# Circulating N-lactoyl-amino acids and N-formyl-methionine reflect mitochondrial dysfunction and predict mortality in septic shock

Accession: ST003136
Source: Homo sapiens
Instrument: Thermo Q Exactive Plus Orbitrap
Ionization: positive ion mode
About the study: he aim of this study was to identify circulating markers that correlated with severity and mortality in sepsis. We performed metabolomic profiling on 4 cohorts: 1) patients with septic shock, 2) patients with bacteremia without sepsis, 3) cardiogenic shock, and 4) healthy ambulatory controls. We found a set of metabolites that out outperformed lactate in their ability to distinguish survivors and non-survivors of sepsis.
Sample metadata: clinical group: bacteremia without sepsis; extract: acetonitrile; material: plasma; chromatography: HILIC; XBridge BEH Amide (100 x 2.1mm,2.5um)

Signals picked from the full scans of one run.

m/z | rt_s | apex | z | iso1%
149.095 | 84 | 6.7e5 | - | -
120.056 | 84 | 5.1e5 | - | -
97.040 | 84 | 3.6e5 | - | -
125.071 | 84 | 2.7e5 | - | -
151.110 | 86 | 4.8e5 | - | -
93.070 | 87 | 3.9e5 | - | -
118.086 | 87 | 3.4e5 | - | -
123.117 | 87 | 2.1e5 | - | -
172.133 | 88 | 6.6e5 | - | -
142.123 | 88 | 5.3e5 | - | -
724.411 | 88 | 4.5e5 | - | -
130.086 | 88 | 4.0e5 | - | -
299.138 | 88 | 3.9e5 | - | -
89.840 | 88 | 3.9e5 | - | -
816.589 | 88 | 3.6e5 | - | -
171.149 | 88 | 2.4e5 | - | -
191.164 | 88 | 2.3e5 | - | -
118.065 | 88 | 2.3e5 | - | -
155.106 | 88 | 2.2e5 | - | -
131.107 | 88 | 2.2e5 | - | -
128.107 | 88 | 1.7e5 | - | -
169.122 | 88 | 1.4e5 | - | -
93.021 | 88 | 1.3e5 | - | -
205.097 | 88 | 7.8e4 | - | -
167.143 | 88 | 6.9e4 | - | -
149.117 | 89 | 7.8e5 | - | -
790.574 | 89 | 7.3e5 | 1 | 43
87.397 | 89 | 4.9e5 | - | -
828.548 | 89 | 3.1e5 | - | -
98.984 | 89 | 2.7e5 | - | -
393.235 | 89 | 2.6e5 | - | -
325.248 | 89 | 2.5e5 | - | -
860.616 | 89 | 2.4e5 | - | -
415.248 | 89 | 2.3e5 | - | -
858.598 | 89 | 1.9e5 | - | -
183.149 | 89 | 1.7e5 | - | -
227.164 | 89 | 1.6e5 | - | -
155.143 | 89 | 1.5e5 | - | -
209.117 | 89 | 1.2e5 | - | -
363.216 | 90 | 8.8e5 | 1 | 22
